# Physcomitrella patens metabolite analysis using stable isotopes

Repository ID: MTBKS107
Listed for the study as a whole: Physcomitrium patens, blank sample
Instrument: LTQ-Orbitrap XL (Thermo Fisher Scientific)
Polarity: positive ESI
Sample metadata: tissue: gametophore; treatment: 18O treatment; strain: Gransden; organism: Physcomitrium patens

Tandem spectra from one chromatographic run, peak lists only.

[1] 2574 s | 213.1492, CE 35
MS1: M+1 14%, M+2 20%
Peak m/z       Intensity %
181.0558       100
195.0297       2

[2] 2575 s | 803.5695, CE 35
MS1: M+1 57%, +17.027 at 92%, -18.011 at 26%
Peak m/z       Intensity %
299.0594       5
337.0121       6
365.3683       4
463.3032       6
531.3582       4
601.4465       4
639.7278       5
641.5633       100
649.5602       5
662.6288       31
680.5311       5
683.4155       5
705.4174       7
725.4954       14
749.6114       29
760.2160       8
767.5264       21
785.3417       99

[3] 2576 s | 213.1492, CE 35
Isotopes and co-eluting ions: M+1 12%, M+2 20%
Peak m/z       Intensity %
163.1110       1
181.0579       100
182.1886       7
195.1914       1

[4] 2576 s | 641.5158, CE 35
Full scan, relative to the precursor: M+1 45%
Peak m/z       Intensity %
267.2121       3
269.2700       5
285.3294       5
287.2885       11
337.3603       12
339.3550       5
361.3785       3
423.4369       3
475.3757       3
503.4838       4
529.4139       6
531.4195       11
543.3881       4
549.4089       42
557.5023       9
567.5599       12
605.6292       4
623.4391       100

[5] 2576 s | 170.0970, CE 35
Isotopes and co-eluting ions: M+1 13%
Peak m/z       Intensity %
58.0594        1
59.0482        4
65.0832        2
84.0682        5
91.9870        100
92.9987        19
110.1230       1
124.1358       2
128.0352       2
129.1622       3
142.1869       7
143.0854       11
152.1004       7
153.0965       16
155.1028       8
168.1592       1

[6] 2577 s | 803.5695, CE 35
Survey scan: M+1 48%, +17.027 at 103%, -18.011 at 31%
Peak m/z       Intensity %
481.0286       6
523.4054       6
577.3581       5
623.4592       8
627.4234       4
641.5572       100
662.6583       18
665.5420       4
679.4662       6
680.4415       5
683.3929       4
689.6836       6
725.6416       6
749.5530       5
759.7378       7
760.5215       7
767.4880       16
785.3104       65

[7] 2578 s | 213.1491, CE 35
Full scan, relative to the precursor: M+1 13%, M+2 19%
Peak m/z       Intensity %
181.0979       100
182.1080       6
195.0678       2

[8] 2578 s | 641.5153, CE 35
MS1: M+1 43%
Peak m/z       Intensity %
269.2513       5
285.2237       7
287.2294       10
337.2644       11
339.3832       6
361.3392       4
475.3322       3
489.3176       4
503.3926       5
515.3305       3
529.3475       5
531.5009       10
543.5541       5
549.4059       44
557.5432       9
567.4423       11
605.4868       5
623.4739       100

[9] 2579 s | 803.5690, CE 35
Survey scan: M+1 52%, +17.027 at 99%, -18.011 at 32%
Peak m/z       Intensity %
305.1200       6
337.2562       11
505.5045       4
523.3259       5
623.4671       4
639.7471       5
641.4164       94
662.4427       31
680.7957       6
683.3148       6
705.6578       7
725.1975       17
731.5079       13
741.5915       6
749.5025       17
759.7283       10
767.4859       20
785.2864       100

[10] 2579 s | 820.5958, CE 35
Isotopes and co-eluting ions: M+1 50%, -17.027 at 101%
Peak m/z       Intensity %
445.8193       5
447.3126       4
487.3700       4
508.5909       6
531.4774       5
549.3260       7
562.9673       4
595.5195       5
623.5648       37
641.4408       100
658.0469       4
756.7000       4
761.1265       6
764.7657       5
784.4369       7
785.4130       7
802.3865       24
803.1736       12

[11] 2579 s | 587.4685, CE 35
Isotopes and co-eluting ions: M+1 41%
Peak m/z       Intensity %
309.2921       4
311.3390       4
337.2233       4
429.4430       4
447.4219       4
461.3907       4
475.3948       10
477.4033       12
489.4440       12
494.6799       7
495.4245       50
503.3160       8
513.4483       14
517.5367       5
531.6370       4
551.5043       5
567.5540       4
569.3947       100

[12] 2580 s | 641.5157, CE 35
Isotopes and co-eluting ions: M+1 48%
Peak m/z       Intensity %
267.2434       4
269.2065       5
285.2580       7
287.1642       15
337.3148       21
339.3357       6
359.2442       5
361.3237       6
475.4785       4
529.3333       5
531.4830       11
543.4777       6
549.4636       42
550.4777       13
557.4441       7
567.4910       11
623.4527       100
624.4912       30

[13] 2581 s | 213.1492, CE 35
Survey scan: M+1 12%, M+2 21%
Peak m/z       Intensity %
181.0756       100
195.1280       2

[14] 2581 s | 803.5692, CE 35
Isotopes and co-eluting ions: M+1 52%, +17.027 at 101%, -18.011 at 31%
Peak m/z       Intensity %
353.4307       4
467.6675       6
611.2757       6
639.5889       6
641.5424       100
661.7473       8
662.6564       24
680.5047       6
705.5353       11
707.7792       8
715.4229       7
725.1511       11
731.7047       5
743.2045       6
749.3016       8
760.4547       18
767.3572       25
785.2516       69

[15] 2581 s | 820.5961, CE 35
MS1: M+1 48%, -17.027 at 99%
Peak m/z       Intensity %
287.3481       9
337.3132       26
361.2604       9
378.3088       6
471.3026       5
515.3713       5
623.2509       19
636.4561       7
641.4467       100
642.0730       8
655.6299       7
658.5381       7
679.2399       9
722.7745       7
724.4726       5
730.2316       10
784.9615       20
802.4229       17

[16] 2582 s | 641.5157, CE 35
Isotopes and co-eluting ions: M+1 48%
Peak m/z       Intensity %
184.2085       7
285.2373       6
287.3286       11
288.2457       7
337.1564       7
338.2687       7
339.2784       7
531.4952       9
532.5627       10
544.3499       6
549.4356       30
550.4984       50
558.5178       7
567.4232       6
568.4952       16
606.5401       7
623.6508       74
624.5197       100

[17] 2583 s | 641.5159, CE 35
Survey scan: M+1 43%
Peak m/z       Intensity %
269.3221       5
285.2507       6
287.2885       11
337.2768       17
339.3500       7
361.2222       5
489.4392       4
503.2780       4
531.5144       9
532.5366       4
543.4671       6
549.4551       35
550.5911       12
557.3829       6
567.3542       10
605.3359       4
623.4200       100
624.4902       29

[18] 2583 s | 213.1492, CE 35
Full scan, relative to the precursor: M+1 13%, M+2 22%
Peak m/z       Intensity %
171.1850       1
181.0647       100
195.0917       4

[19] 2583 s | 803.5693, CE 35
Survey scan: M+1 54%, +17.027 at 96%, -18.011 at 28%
Peak m/z       Intensity %
469.2474       5
496.5584       7
585.4492       10
621.9971       5
639.4992       13
641.4149       100
643.1832       10
651.9108       6
661.4550       5
662.6072       36
705.3250       9
715.2164       5
725.3780       6
749.4765       25
760.6627       10
767.4501       47
784.5080       6
785.4243       50

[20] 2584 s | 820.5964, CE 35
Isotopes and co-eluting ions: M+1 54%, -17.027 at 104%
Peak m/z       Intensity %
287.3607       4
337.2661       30
361.2272       7
455.3514       4
461.1664       5
465.5324       4
549.6190       5
623.3902       13
640.8149       6
641.5110       100
704.4890       4
732.3060       4
739.3684       5
767.3530       5
785.1712       28
788.4103       4
801.6985       7
802.6204       12

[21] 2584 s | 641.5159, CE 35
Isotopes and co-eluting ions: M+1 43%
Peak m/z       Intensity %
184.2368       5
285.2510       6
287.3535       8
288.2609       5
338.3076       8
531.5449       7
532.4761       11
544.4879       6
549.4982       27
550.5073       49
557.4797       6
558.4683       10
567.5847       7
568.4948       13
596.4992       5
606.5948       6
623.6777       60
624.5346       100

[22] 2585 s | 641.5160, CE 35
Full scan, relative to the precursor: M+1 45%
Peak m/z       Intensity %
287.2274       13
337.2709       20
361.3616       4
473.4584       3
503.3788       5
529.5008       6
531.5109       8
532.6255       4
543.3761       7
549.4819       37
550.5092       14
557.4987       8
558.4883       3
567.4590       12
568.6031       4
621.6000       4
623.4113       100
624.4666       29

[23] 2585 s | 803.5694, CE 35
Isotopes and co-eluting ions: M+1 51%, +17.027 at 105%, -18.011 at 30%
Peak m/z       Intensity %
337.2844       6
525.0375       5
549.5800       8
639.6435       7
641.5660       100
661.8268       16
662.6411       33
665.3622       6
680.6201       6
715.3676       9
731.1761       11
731.7868       7
749.3698       21
759.6363       9
760.5136       16
767.4467       44
784.5875       7
785.3091       91

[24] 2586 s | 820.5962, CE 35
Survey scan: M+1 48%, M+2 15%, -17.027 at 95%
Peak m/z       Intensity %
287.1345       4
337.2291       38
347.2809       4
477.4131       5
493.4008       4
509.4597       4
549.3472       5
595.8273       4
623.4619       20
641.4846       100
678.7257       4
679.6306       10
722.3806       7
733.0375       5
760.4619       4
784.5323       5
785.4944       12
802.4064       29

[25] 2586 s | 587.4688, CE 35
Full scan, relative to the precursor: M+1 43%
Peak m/z       Intensity %
309.3139       5
337.2261       5
379.3170       4
429.3874       4
431.3130       4
435.3693       4
461.5169       4
475.3810       12
477.3964       11
489.5334       13
495.4056       54
503.4684       10
513.5925       11
517.5082       4
531.5074       5
551.4597       4
567.3797       4
569.4379       100

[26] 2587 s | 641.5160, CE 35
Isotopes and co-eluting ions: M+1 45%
Peak m/z       Intensity %
287.3102       7
288.2637       7
337.3069       8
338.3450       7
339.3140       5
476.4965       4
516.3723       4
531.3990       4
532.5953       12
544.4581       4
549.4852       13
550.4613       45
558.5596       9
567.4884       4
568.4810       16
606.5273       6
623.6219       31
624.4861       100

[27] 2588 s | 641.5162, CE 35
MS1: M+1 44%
Peak m/z       Intensity %
269.2874       4
285.2430       6
287.3024       11
337.3547       17
339.3648       6
477.3585       4
529.3470       5
531.5062       9
543.4372       6
549.4945       38
550.5037       14
557.4169       10
567.4593       12
568.5660       4
585.3479       4
605.4554       4
623.4797       100
624.5051       29

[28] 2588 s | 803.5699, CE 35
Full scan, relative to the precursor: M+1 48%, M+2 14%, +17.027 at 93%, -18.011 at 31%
Peak m/z       Intensity %
337.2549       12
479.4708       5
496.4566       8
623.4493       5
641.5567       95
658.9458       7
662.7545       10
677.5712       10
680.3636       5
683.2727       8
705.5514       11
714.9781       9
715.6043       8
725.2530       10
743.5129       5
749.4402       22
767.1895       16
785.3807       100

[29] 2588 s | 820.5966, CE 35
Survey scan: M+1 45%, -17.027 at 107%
Peak m/z       Intensity %
337.2811       41
339.3358       4
461.4874       4
499.5524       4
529.4782       5
594.5064       4
623.5737       24
641.5440       100
658.3072       4
659.8607       4
678.9905       8
712.9233       4
749.6375       4
766.2829       5
784.5148       11
785.4636       15
802.0547       9
803.2122       9

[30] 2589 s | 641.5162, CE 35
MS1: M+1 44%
Peak m/z       Intensity %
285.2235       4
287.2167       6
288.3406       6
337.1907       6
338.3901       8
530.3412       3
532.4714       9
543.7273       3
544.4868       5
549.4274       10
550.4439       45
557.5049       4
558.4711       7
567.4769       4
568.5574       12
606.5285       5
623.5856       20
624.4847       100

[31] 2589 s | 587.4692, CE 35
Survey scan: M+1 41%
Peak m/z       Intensity %
289.1887       3
311.3166       4
337.3024       4
375.3005       3
397.4128       4
447.3240       4
461.4691       4
463.2388       3
471.3339       3
475.3572       9
477.4496       12
489.4770       11
495.4406       46
503.3969       8
513.4261       10
517.4101       4
551.3864       4
569.4082       100

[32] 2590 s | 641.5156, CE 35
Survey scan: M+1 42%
Peak m/z       Intensity %
269.3255       5
285.2892       8
287.3527       13
337.2937       17
339.3153       7
361.4093       4
503.1028       4
529.2609       5
531.4314       11
543.3968       5
549.4179       39
550.5159       14
557.4318       8
567.3834       14
605.4783       5
622.8152       9
623.5081       100
624.4631       38

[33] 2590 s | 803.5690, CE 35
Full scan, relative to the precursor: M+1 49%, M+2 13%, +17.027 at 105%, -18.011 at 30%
Peak m/z       Intensity %
467.2943       8
498.9075       8
523.3893       8
577.5825       8
639.7243       8
641.6522       100
661.5040       12
662.5825       27
680.6221       11
715.3870       7
725.1064       18
749.0812       13
749.7917       15
759.5264       17
760.6512       11
767.5290       11
784.9774       41
785.6157       92

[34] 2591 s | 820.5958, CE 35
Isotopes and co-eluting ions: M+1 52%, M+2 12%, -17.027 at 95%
Peak m/z       Intensity %
337.2170       16
361.2130       6
461.3398       5
491.4562       4
549.6418       4
570.5795       5
623.3913       23
641.5341       100
679.5379       4
722.6478       7
738.6200       5
761.5156       4
784.1947       7
784.8068       4
785.4409       11
802.3392       16
803.1652       5
808.1104       5

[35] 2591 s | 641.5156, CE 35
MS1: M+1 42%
Peak m/z       Intensity %
285.2762       5
287.2502       7
337.2831       5
338.3271       5
362.2955       4
504.6040       4
515.8134       4
530.5109       5
531.6645       5
532.5289       13
544.4673       4
549.4469       18
550.5291       42
558.4764       9
568.4199       10
606.5307       7
623.6506       30
624.5252       100

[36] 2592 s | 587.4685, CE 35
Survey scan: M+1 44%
Peak m/z       Intensity %
309.2682       3
337.3013       3
339.3096       3
393.3676       3
397.3538       4
461.3086       4
471.4448       3
475.3948       9
477.4257       12
489.4424       13
495.3846       47
503.4785       8
513.4871       11
517.6619       4
529.4887       3
531.5737       6
551.4081       5
569.4051       100

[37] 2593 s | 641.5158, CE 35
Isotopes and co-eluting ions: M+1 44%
Peak m/z       Intensity %
269.2994       5
285.2635       9
287.2714       13
337.1961       19
339.3760       5
359.2969       5
361.3189       6
503.4438       5
529.4344       6
531.2939       10
532.4885       5
543.5535       6
549.5366       44
550.6083       10
557.4379       8
567.5402       10
623.5275       100
624.5012       31

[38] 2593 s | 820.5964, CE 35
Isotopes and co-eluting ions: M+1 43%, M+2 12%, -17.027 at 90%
Peak m/z       Intensity %
285.1740       4
337.2716       37
356.4044       7
409.3506       6
461.1978       3
479.4646       5
525.5201       4
608.7043       4
623.5956       20
641.4758       100
661.6396       5
717.0905       4
722.7373       5
775.6592       4
784.4033       3
785.5302       9
801.3684       6
802.3723       22

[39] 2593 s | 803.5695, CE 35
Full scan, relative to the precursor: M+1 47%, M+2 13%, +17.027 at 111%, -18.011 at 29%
Peak m/z       Intensity %
337.2804       8
377.3712       6
407.3525       5
547.3372       4
639.3464       7
641.5796       100
653.5101       5
661.6765       12
662.7217       16
683.7300       6
705.7944       7
707.5495       7
725.3320       12
749.5206       18
759.1169       6
760.5359       10
767.4771       37
785.3456       81

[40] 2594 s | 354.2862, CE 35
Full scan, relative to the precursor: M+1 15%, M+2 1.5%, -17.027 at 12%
Peak m/z       Intensity %
103.0554       54
119.0773       1
174.8703       100
266.9686       4
295.1353       1
312.7394       2
313.3511       8
330.9744       6
336.1772       12
336.8130       29
338.0941       3

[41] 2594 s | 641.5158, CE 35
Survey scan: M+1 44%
Peak m/z       Intensity %
285.2178       4
287.2891       8
288.2097       5
337.2813       5
338.3337       9
339.3509       5
490.4128       4
504.5773       4
532.6059       8
544.4830       5
549.4212       14
550.4644       41
558.4818       7
567.4741       4
568.4609       9
606.4790       6
623.6284       27
624.5073       100

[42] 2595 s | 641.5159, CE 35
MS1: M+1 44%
Peak m/z       Intensity %
285.2983       5
287.2912       10
337.2789       21
339.3943       6
359.2891       5
489.3173       4
503.4375       4
529.3696       6
531.4578       9
543.4885       5
549.4819       36
550.5165       13
557.4226       7
567.4792       10
568.3990       4
605.4525       6
623.4588       100
624.4792       38

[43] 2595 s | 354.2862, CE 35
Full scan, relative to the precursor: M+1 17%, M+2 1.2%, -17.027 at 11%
Peak m/z       Intensity %
103.0526       70
119.0586       1
175.0695       100
242.1552       2
267.0298       1
313.2508       7
330.9417       3
336.2031       20
336.8953       28
338.0793       4

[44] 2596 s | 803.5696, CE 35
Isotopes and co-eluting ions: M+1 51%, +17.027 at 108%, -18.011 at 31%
Peak m/z       Intensity %
337.3275       15
487.3203       7
523.1389       9
639.5413       7
641.5015       100
657.5391       6
661.5204       7
662.6889       18
705.6282       12
725.5216       15
731.6163       12
749.4407       13
759.0401       6
760.5671       11
767.0005       9
767.7997       13
785.0300       23
785.6599       42

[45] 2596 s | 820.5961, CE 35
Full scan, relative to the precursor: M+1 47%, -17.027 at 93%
Peak m/z       Intensity %
287.3255       22
424.0339       7
501.5077       11
517.7852       6
623.5145       27
641.1006       30
641.7277       100
658.1299       8
679.6274       6
749.0466       5
761.2863       14
766.5428       7
767.2380       6
783.9366       6
784.5867       9
785.5319       26
802.3038       74
803.3571       18

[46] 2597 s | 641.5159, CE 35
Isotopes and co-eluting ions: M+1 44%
Peak m/z       Intensity %
287.2984       8
288.3094       4
337.1959       8
338.3148       5
504.4877       4
530.4324       6
531.5115       4
532.4233       8
544.5560       5
549.4421       18
550.4673       42
557.4413       5
558.4290       6
567.6161       7
568.5217       11
606.5873       6
623.4882       30
624.4827       100

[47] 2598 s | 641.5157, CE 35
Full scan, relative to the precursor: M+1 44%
Peak m/z       Intensity %
269.2788       4
285.3445       6
287.3205       11
337.4006       18
339.4034       5
359.2751       4
361.4042       6
491.4635       4
503.2036       4
531.5574       8
543.4188       5
549.4304       32
550.4799       15
557.4232       7
567.5315       7
605.4250       5
623.4731       100
624.4813       24

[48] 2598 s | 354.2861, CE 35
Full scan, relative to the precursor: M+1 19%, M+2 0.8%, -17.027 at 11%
Peak m/z       Intensity %
103.1156       50
174.8561       100
267.0935       6
313.2350       9
331.1998       3
336.1191       12
336.7970       26
338.3093       3

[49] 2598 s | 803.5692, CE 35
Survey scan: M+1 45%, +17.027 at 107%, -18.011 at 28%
Peak m/z       Intensity %
337.3924       12
413.1726       7
415.3773       5
523.1749       7
635.8484       8
641.5087       90
661.4439       12
662.5505       35
687.7925       6
721.9861       8
724.9089       7
725.5381       12
731.4000       8
749.3075       27
760.4133       11
767.4377       34
785.3078       100
794.2339       6

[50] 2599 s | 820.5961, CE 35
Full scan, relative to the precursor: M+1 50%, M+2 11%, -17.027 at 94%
Peak m/z       Intensity %
287.3178       7
337.3284       77
449.3410       7
479.3905       6
531.3923       9
549.6025       9
610.1887       8
623.6040       15
640.9059       29
641.5735       100
738.6042       10
761.2729       13
784.3936       17
785.3834       9
801.7177       14
802.5085       30
803.4706       13
810.8122       15

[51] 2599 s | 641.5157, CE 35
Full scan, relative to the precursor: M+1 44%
Peak m/z       Intensity %
286.2776       4
287.2259       6
288.3413       6
337.2947       8
338.3973       5
339.2460       5
530.4487       6
531.4357       4
532.4998       11
549.4916       20
550.4500       48
557.5045       5
558.5332       8
567.4301       4
568.4874       13
606.3229       9
623.5625       42
624.4881       100

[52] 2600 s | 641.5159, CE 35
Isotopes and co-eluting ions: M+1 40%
Peak m/z       Intensity %
269.2418       4
285.3259       5
287.1408       12
337.2687       20
339.3660       5
359.3854       4
361.3724       4
475.3779       4
503.4672       5
531.4653       10
543.5003       4
549.5451       38
550.5480       10
557.4593       5
567.4100       10
605.4141       6
623.4295       100
624.4882       27

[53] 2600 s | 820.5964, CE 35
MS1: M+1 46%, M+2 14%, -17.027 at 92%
Peak m/z       Intensity %
337.3555       35
348.3544       5
361.2827       5
461.6539       4
526.2734       4
564.3773       10
567.2426       5
623.5352       20
636.3702       4
641.4104       100
658.0865       4
739.8431       6
759.9088       4
784.3282       8
785.4350       9
802.5123       34
803.6675       4
810.9856       6

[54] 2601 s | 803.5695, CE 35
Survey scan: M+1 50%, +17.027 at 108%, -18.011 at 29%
Peak m/z       Intensity %
337.3694       8
481.4720       6
497.2941       6
505.3778       10
523.5993       6
641.5552       100
661.7143       13
662.7280       32
680.5753       10
711.5264       6
725.3505       8
747.5976       9
749.5771       10
759.5507       7
760.4921       15
767.2097       29
767.8611       7
785.2560       85

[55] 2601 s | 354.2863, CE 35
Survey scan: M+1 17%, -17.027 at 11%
Peak m/z       Intensity %
103.1020       64
175.0370       100
226.2676       2
267.1179       11
284.8929       2
295.2036       2
297.3087       2
298.2074       1
313.3248       19
330.9632       8
336.1656       16
336.8540       27
338.0796       5
339.2696       1

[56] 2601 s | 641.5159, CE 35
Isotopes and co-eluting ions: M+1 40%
Peak m/z       Intensity %
287.2830       6
288.2396       4
337.3919       5
338.3422       6
339.3841       5
340.3781       5
516.4539       4
530.4782       6
532.5388       9
544.4214       6
549.4883       11
550.5049       49
558.4860       7
567.6706       5
568.5328       9
606.5274       5
623.7400       29
624.5540       100

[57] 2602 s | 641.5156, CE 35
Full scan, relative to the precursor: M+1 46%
Peak m/z       Intensity %
269.2618       4
285.1202       7
287.3295       13
337.4001       17
339.3169       7
459.2504       3
475.1813       5
489.3897       4
529.3112       4
531.5438       8
543.4700       5
549.4478       38
550.4711       14
557.4398       7
567.3456       13
611.1633       3
623.4935       100
624.4659       29

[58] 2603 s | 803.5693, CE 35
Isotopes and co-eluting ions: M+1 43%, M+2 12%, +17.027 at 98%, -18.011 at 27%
Peak m/z       Intensity %
337.4187       6
549.7349       6
623.3625       5
637.5392       5
641.4815       62
653.6237       5
662.1142       13
662.8019       11
675.4539       5
705.6677       6
707.4276       10
725.2111       8
731.5478       5
749.3958       11
759.6433       5
760.5624       10
767.5320       22
785.3351       100

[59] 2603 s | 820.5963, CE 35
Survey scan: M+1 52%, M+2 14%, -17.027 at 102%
Peak m/z       Intensity %
287.3144       7
337.3937       41
383.3684       7
499.3864       7
515.5001       11
567.0656       6
623.3610       23
641.1047       68
641.7186       100
658.3484       7
705.4699       8
757.4007       8
784.1400       20
785.2350       20
788.3563       9
798.7142       7
801.8981       17
802.5074       27

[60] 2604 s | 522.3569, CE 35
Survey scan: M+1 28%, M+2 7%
Peak m/z       Intensity %
184.1107       32
503.7794       10
504.4106       100

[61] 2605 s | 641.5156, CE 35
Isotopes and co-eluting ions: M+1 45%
Peak m/z       Intensity %
267.2240       5
269.1360       6
285.2963       5
287.2462       12
337.3292       18
339.2925       7
361.2495       6
465.3187       5
529.3918       4
531.4265       8
543.4791       4
549.4404       39
550.5214       11
557.3909       9
567.4410       11
605.4389       5
623.4371       100
624.4595       30

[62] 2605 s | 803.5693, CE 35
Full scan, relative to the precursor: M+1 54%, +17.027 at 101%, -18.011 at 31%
Peak m/z       Intensity %
333.3186       5
505.1512       4
639.5725       7
641.5421       98
661.6896       7
662.5381       37
680.3664       4
705.7624       7
707.1570       7
725.1846       7
729.4853       8
731.6757       10
749.5145       18
759.3959       13
760.4428       21
767.5591       10
785.3881       100
786.5684       6

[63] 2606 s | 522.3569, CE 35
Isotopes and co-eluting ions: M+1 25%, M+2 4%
Peak m/z       Intensity %
184.1330       27
504.3046       100

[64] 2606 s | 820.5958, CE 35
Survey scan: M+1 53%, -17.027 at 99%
Peak m/z       Intensity %
287.1624       4
337.2997       28
361.7192       7
549.3222       5
618.4503       4
623.3932       15
641.4323       100
657.9526       9
658.6212       5
664.7203       4
679.1050       4
692.2709       4
761.2602       7
775.5584       5
785.3207       10
802.1755       42
803.1259       5
811.5468       5

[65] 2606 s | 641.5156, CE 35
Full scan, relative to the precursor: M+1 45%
Peak m/z       Intensity %
285.2272       4
287.2407       9
288.2865       5
337.3716       5
338.2455       6
462.4588       4
530.5148       5
532.5392       10
544.4283       5
549.5450       18
550.4947       44
557.6772       4
558.5579       8
567.4608       6
568.4669       15
606.4781       8
623.8055       41
624.5187       100

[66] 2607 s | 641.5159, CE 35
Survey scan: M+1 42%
Peak m/z       Intensity %
285.3182       5
287.1685       12
337.3151       20
361.3824       4
491.3348       4
503.3423       4
529.4697       5
531.5050       8
532.6917       4
543.4034       5
549.4903       37
550.4723       15
557.4465       7
567.4053       10
568.5173       4
605.5098       5
623.4225       100
624.4589       34

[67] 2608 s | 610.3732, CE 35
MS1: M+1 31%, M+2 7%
Peak m/z       Intensity %
184.0968       100
550.3861       2
551.3073       4
583.3995       2
591.2939       1
592.2221       2

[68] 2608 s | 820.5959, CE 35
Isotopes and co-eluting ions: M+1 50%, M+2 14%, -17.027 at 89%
Peak m/z       Intensity %
269.2763       4
337.3977       34
531.4512       4
561.8967       4
623.3453       15
641.4655       100
648.1500       4
658.2268       12
723.8539       5
751.5283       4
775.5715       6
776.2778       4
782.1071       4
785.5345       13
787.8050       9
798.7984       5
802.2912       27
803.2604       5

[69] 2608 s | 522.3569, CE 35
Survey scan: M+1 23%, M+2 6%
Peak m/z       Intensity %
184.1535       27
504.3614       100

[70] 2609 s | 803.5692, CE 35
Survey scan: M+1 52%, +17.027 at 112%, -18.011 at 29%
Peak m/z       Intensity %
323.0536       6
337.3282       10
407.2188       6
481.3759       7
497.3514       10
503.4189       10
549.3893       6
641.5484       100
662.6147       38
680.6511       8
705.5651       7
725.4333       13
749.4819       38
760.5767       23
767.2983       28
768.1326       9
784.9163       64
785.5272       88

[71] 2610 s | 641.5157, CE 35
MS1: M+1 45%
Peak m/z       Intensity %
267.3087       4
269.2266       5
287.3267       11
337.3256       17
339.3399       4
359.2622       4
361.3547       4
515.6132       5
529.4342       5
531.5428       6
543.4201       4
549.4293       34
550.4673       10
557.5355       8
567.4959       11
605.3873       7
623.3812       100
624.5362       31

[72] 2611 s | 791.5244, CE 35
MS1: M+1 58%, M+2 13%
Peak m/z       Intensity %
478.4550       5
479.4119       2
496.3786       7
497.4178       6
512.4894       1
534.4361       6
535.3674       11
552.2918       2
589.4670       3
590.5856       1
628.3713       1
648.7850       3
649.6174       2
650.3647       3
755.5262       1
772.4151       66
773.4291       100

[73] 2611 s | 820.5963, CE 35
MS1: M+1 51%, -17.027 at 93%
Peak m/z       Intensity %
375.4245       4
476.4568       4
505.3589       8
549.6852       9
553.5153       5
623.5749       21
640.8848       10
641.5368       100
658.4206       8
722.0878       4
727.3449       6
737.1781       5
784.1009       5
785.2097       18
788.4203       4
791.9947       4
802.2590       27
803.0311       7

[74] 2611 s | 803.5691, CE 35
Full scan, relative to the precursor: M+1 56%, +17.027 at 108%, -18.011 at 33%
Peak m/z       Intensity %
481.0928       5
549.2064       8
639.5732       12
641.4905       100
643.3653       6
658.2729       5
662.0085       13
662.6916       12
725.4854       8
731.6802       7
739.0328       10
740.1386       8
749.3997       12
760.7591       14
767.5800       12
770.9077       5
784.5777       5
785.2626       55
